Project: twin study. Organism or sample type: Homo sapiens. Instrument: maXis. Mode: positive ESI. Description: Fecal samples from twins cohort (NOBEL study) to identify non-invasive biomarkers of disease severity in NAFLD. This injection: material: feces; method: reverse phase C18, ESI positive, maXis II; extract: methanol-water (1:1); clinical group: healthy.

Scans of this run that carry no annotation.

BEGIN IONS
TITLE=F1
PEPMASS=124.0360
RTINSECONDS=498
107.060 100
END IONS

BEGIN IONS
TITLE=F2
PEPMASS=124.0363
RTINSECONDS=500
124.036 100
84.038 25
END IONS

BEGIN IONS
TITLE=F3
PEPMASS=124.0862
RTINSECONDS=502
124.086 100
124.036 16
123.081 14
END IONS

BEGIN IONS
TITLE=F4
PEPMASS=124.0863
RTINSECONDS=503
124.086 100
84.040 5
END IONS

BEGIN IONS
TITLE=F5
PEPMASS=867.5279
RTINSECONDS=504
867.533 7
851.530 5
850.523 5
849.523 6
834.504 5
833.507 9
832.506 10
831.514 21
441.165 17
440.169 8
439.164 71
424.157 10
423.156 24
422.157 26
421.152 100
396.148 7
395.142 16
394.149 10
393.148 65
377.131 7
375.131 9
235.094 10
223.086 23
209.102 5
208.091 14
208.073 9
207.092 69
206.078 9
205.122 5
194.063 4
192.079 23
190.067 14
180.086 10
179.070 5
166.097 6
165.090 46
END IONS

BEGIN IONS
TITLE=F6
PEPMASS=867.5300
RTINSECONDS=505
849.519 4
834.502 3
833.500 7
832.508 9
831.507 17
442.167 5
441.161 12
440.165 13
439.163 61
424.140 4
423.149 17
422.159 18
421.153 99
403.144 4
396.149 5
395.151 7
394.180 3
394.149 5
393.149 52
385.174 7
379.115 3
377.130 8
375.142 5
364.143 3
235.099 6
223.084 10
208.093 11
207.091 100
206.086 5
192.077 20
190.066 9
180.084 6
179.083 4
169.055 5
165.090 40
153.069 5
END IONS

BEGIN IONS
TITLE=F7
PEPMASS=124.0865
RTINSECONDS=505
124.085 100
97.076 3
END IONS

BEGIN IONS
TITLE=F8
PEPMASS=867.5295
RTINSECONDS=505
867.541 6
833.505 6
832.506 8
831.509 7
441.159 12
440.163 14
439.163 50
424.150 6
423.154 27
422.157 18
421.152 81
403.138 5
395.152 13
394.148 6
393.146 40
385.172 9
378.124 5
377.135 4
375.128 5
313.146 4
298.132 3
235.096 9
223.084 3
208.094 12
207.091 100
206.083 7
205.075 5
196.074 6
193.089 3
192.077 13
191.068 5
190.062 9
180.079 10
169.052 8
166.092 4
165.091 36
END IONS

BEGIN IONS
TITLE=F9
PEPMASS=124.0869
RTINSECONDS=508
124.087 100
124.063 11
124.038 6
123.960 3
123.093 10
END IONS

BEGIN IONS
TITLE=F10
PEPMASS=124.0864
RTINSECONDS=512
124.086 100
124.038 32
123.081 14
END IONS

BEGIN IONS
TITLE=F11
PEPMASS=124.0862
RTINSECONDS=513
124.086 100
97.058 2
END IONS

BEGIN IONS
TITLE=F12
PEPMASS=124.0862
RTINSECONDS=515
124.086 100
97.006 3
END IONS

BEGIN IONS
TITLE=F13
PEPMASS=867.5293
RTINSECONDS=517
441.160 6
440.164 7
439.164 32
424.144 5
423.151 13
422.159 19
421.153 59
404.141 5
403.143 20
396.147 4
395.141 6
393.146 29
377.135 6
376.153 4
375.138 15
350.114 4
349.107 10
339.158 10
235.096 21
209.105 4
208.093 10
207.091 100
206.084 13
205.122 5
205.075 9
192.077 24
191.070 14
190.066 12
187.063 4
184.062 11
181.068 4
180.079 15
178.072 10
170.057 3
169.053 10
165.091 56
END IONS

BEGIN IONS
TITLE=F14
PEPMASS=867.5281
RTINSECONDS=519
513.000 7
441.168 16
440.159 13
439.163 39
423.154 19
422.156 12
421.152 66
403.146 27
394.152 7
393.148 22
377.130 11
376.138 12
375.136 36
360.117 7
349.110 10
339.157 14
312.148 7
235.098 26
208.098 19
207.091 100
206.076 8
205.074 12
195.096 7
193.082 10
192.079 55
191.068 10
190.066 29
186.064 7
184.064 9
181.085 10
180.081 25
171.066 11
166.090 15
165.092 82
149.100 8
142.019 8
END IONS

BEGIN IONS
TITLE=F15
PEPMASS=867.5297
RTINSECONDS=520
850.517 18
831.513 19
829.519 15
567.392 14
441.170 23
440.182 14
439.162 23
422.153 29
421.153 63
403.145 27
394.150 26
393.147 47
377.132 25
375.151 16
333.128 17
246.106 14
243.110 28
235.104 27
207.090 72
205.077 14
196.045 18
194.101 17
192.078 65
190.068 14
184.070 22
180.079 15
178.079 26
170.062 18
167.035 14
165.094 100
163.108 14
152.062 15
150.088 14
143.127 14
142.016 22
115.003 15
END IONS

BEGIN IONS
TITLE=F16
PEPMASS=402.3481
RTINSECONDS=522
402.349 100
400.193 1
307.157 1
299.236 1
277.155 1
255.147 1
226.144 1
211.091 1
195.120 1
191.070 1
178.094 5
177.091 16
165.086 1
163.079 3
157.065 1
151.077 1
150.068 3
149.060 1
148.052 1
138.067 6
137.058 8
136.050 1
135.127 1
131.092 1
127.073 1
125.131 1
121.065 2
119.103 1
109.064 1
109.049 1
108.048 1
107.048 2
101.061 1
95.046 1
85.103 1
81.070 1
END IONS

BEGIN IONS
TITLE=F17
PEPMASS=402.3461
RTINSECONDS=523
402.349 100
360.691 1
359.292 1
192.114 1
191.106 2
178.097 2
177.091 13
163.072 2
157.088 1
149.093 1
144.057 1
139.069 2
138.065 3
137.059 9
136.053 4
123.043 1
108.055 1
107.049 1
END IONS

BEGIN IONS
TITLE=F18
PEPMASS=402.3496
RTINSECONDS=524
402.348 100
400.304 1
388.345 1
359.293 1
327.147 1
299.225 1
291.182 1
261.224 1
205.123 1
200.152 1
192.114 1
191.108 2
191.062 1
179.105 1
178.092 1
177.089 11
163.073 3
159.079 1
151.073 1
150.064 2
149.096 1
146.094 1
138.064 3
137.059 10
136.052 3
135.078 1
121.066 1
99.122 1
97.100 1
94.044 1
END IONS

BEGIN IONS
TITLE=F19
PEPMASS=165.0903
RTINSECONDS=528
165.092 100
137.094 29
122.067 5
120.079 21
109.056 6
107.062 7
107.047 6
96.023 6
95.088 7
83.065 12
END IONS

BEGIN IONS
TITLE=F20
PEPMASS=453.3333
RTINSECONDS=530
451.236 5
417.329 9
364.377 8
286.050 9
269.135 6
235.129 7
223.127 6
219.098 5
199.251 6
188.043 11
187.037 100
164.069 7
132.048 6
130.999 8
END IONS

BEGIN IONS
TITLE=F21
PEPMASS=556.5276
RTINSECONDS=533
556.533 64
540.519 6
539.523 29
538.518 100
538.432 6
521.516 6
520.501 19
502.485 4
484.401 3
371.202 3
337.196 3
312.274 7
298.316 4
271.290 8
270.280 44
268.262 8
268.228 3
259.241 4
257.158 5
252.265 19
241.281 4
240.264 12
240.209 4
239.164 3
205.048 3
195.089 3
177.160 3
165.093 6
126.069 4
125.092 4
111.118 5
109.099 3
97.099 7
95.083 8
83.086 4
79.050 4
END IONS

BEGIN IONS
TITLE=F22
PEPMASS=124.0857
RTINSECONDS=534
124.085 100
96.060 6
END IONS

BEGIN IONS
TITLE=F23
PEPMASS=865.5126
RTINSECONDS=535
862.264 10
861.958 3
861.597 16
860.940 3
441.155 4
440.146 9
439.141 25
438.149 22
437.149 100
236.097 10
235.097 49
209.100 4
208.095 8
207.090 90
206.082 22
205.075 6
203.054 4
192.065 18
191.070 8
190.065 23
180.079 33
178.075 14
166.095 4
165.089 41
153.070 5
152.062 10
137.096 3
END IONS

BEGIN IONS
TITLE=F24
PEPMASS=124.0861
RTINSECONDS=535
124.085 100
105.953 4
83.055 7
81.034 5
END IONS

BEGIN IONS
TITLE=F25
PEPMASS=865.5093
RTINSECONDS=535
861.596 4
440.146 4
439.145 21
438.147 30
437.148 100
236.100 5
235.097 36
208.091 7
207.090 54
206.079 4
205.073 3
192.066 5
191.071 4
190.065 12
180.079 14
178.076 10
166.090 4
165.089 27
END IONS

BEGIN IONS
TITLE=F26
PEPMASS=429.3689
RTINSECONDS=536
429.371 63
427.354 15
359.289 10
345.265 5
247.166 6
231.134 9
219.140 15
205.121 20
204.112 9
203.106 10
201.123 8
191.105 24
179.107 9
177.089 21
175.075 9
168.073 4
167.066 6
166.094 15
165.088 100
163.108 17
163.071 4
159.108 7
151.079 6
149.094 20
137.131 4
137.096 6
136.118 4
136.085 4
135.080 9
133.100 10
131.083 4
122.046 4
113.066 5
97.101 4
95.086 4
81.069 10
END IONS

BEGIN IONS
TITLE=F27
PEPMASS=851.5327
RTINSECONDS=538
425.166 5
424.171 5
423.168 24
407.155 14
406.160 18
405.158 70
380.150 6
379.149 25
378.155 22
377.151 100
350.139 4
349.132 7
341.175 11
320.091 6
314.164 6
258.101 5
235.096 8
208.093 11
207.090 74
206.083 7
205.074 5
194.094 4
193.084 7
192.079 29
191.070 9
190.064 13
180.080 14
179.080 4
178.075 6
174.072 5
173.065 5
172.075 25
171.067 20
166.093 7
165.090 53
137.094 4
END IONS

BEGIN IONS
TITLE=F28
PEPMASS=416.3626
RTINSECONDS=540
416.364 72
191.107 24
177.090 11
152.079 16
151.074 100
150.066 20
123.080 10
122.075 3
95.084 5
END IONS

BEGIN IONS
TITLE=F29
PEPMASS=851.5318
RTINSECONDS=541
807.993 12
512.008 10
426.181 7
425.165 8
424.169 16
423.160 11
407.153 21
406.158 27
405.159 61
379.138 22
378.156 29
377.153 100
351.225 8
349.132 24
341.172 7
283.154 7
283.113 7
235.103 8
208.092 16
207.093 50
206.078 12
193.090 9
192.082 38
191.067 11
190.059 24
185.085 7
184.041 6
180.076 15
174.091 7
173.072 11
172.072 28
171.066 37
165.090 42
135.093 7
117.092 6
99.080 8
END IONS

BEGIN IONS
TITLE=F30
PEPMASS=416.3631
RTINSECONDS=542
416.363 100
397.342 2
205.120 5
191.106 18
190.100 2
177.090 7
152.078 4
151.074 59
150.068 6
123.080 4
END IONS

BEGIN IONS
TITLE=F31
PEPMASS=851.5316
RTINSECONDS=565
851.530 26
836.519 4
835.525 7
834.520 12
833.524 27
832.506 5
426.164 4
425.162 11
424.169 20
423.169 64
408.169 10
407.155 26
406.159 23
405.157 100
379.146 5
378.150 6
377.150 29
341.175 5
259.085 4
235.097 8
209.100 5
208.098 9
207.090 39
206.084 7
205.077 4
192.078 12
191.106 6
190.065 5
189.093 4
180.078 11
179.083 8
173.091 3
171.067 4
167.094 4
165.091 81
137.096 8
END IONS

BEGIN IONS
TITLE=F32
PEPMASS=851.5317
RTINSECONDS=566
851.533 20
836.533 3
835.527 7
834.521 12
833.522 24
426.167 3
425.167 17
424.169 12
423.169 57
408.162 7
407.160 29
406.160 23
405.157 100
379.151 7
378.155 5
377.151 24
258.100 4
237.110 3
235.097 6
208.095 8
207.091 43
206.083 4
205.121 4
205.074 4
203.106 3
192.078 11
190.065 6
180.079 5
179.083 4
178.081 3
171.068 8
166.092 7
165.090 71
137.096 4
END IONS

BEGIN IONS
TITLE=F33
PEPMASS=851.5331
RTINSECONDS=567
851.542 8
836.545 7
835.509 7
834.531 12
833.517 10
425.161 6
424.172 7
423.171 40
409.170 6
408.159 5
407.164 20
406.164 16
405.157 77
379.150 8
378.160 8
377.150 34
235.095 10
215.096 5
209.106 6
208.095 9
207.091 53
206.084 10
205.123 10
205.073 6
203.108 6
193.085 6
192.079 13
191.069 7
180.077 7
178.080 5
177.084 5
171.063 6
166.079 8
165.090 100
152.072 5
137.093 9
END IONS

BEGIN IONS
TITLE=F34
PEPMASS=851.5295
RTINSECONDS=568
835.504 8
834.520 9
833.609 7
833.537 8
635.560 7
426.154 8
424.172 10
423.172 22
409.152 8
407.150 16
406.168 19
405.156 64
379.151 8
378.161 14
377.152 19
341.172 9
313.153 8
255.117 7
237.117 8
236.095 8
235.097 13
208.091 12
207.089 100
205.125 17
205.080 19
192.080 26
189.089 10
180.079 8
179.081 8
178.080 23
171.070 15
166.091 17
165.091 89
165.069 11
137.095 10
119.087 10
END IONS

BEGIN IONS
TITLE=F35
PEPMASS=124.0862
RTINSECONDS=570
124.086 100
122.161 8
END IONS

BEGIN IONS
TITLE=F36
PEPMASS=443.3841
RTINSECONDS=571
443.388 100
441.393 7
415.347 10
412.262 10
383.221 6
297.150 7
233.141 6
229.151 8
219.175 8
206.131 11
205.124 7
205.075 10
201.130 12
197.091 9
191.103 15
181.109 9
180.113 12
179.175 7
179.106 41
179.073 6
178.132 5
178.101 6
166.094 17
165.093 22
162.070 6
161.094 7
159.086 11
145.094 6
139.075 7
137.095 9
137.057 6
136.088 7
126.067 7
123.119 8
115.036 12
85.101 23
END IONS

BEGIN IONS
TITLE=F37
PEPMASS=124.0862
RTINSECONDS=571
124.085 100
84.047 14
END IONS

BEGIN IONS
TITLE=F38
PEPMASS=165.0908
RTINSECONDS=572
165.091 100
138.103 5
137.096 7
137.072 7
124.089 14
121.085 12
120.082 16
119.083 7
95.059 7
81.069 7
END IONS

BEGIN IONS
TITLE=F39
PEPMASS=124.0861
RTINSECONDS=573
124.085 100
124.037 13
123.080 6
END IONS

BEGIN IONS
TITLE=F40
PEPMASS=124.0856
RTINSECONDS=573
124.086 100
79.038 7
78.035 7
END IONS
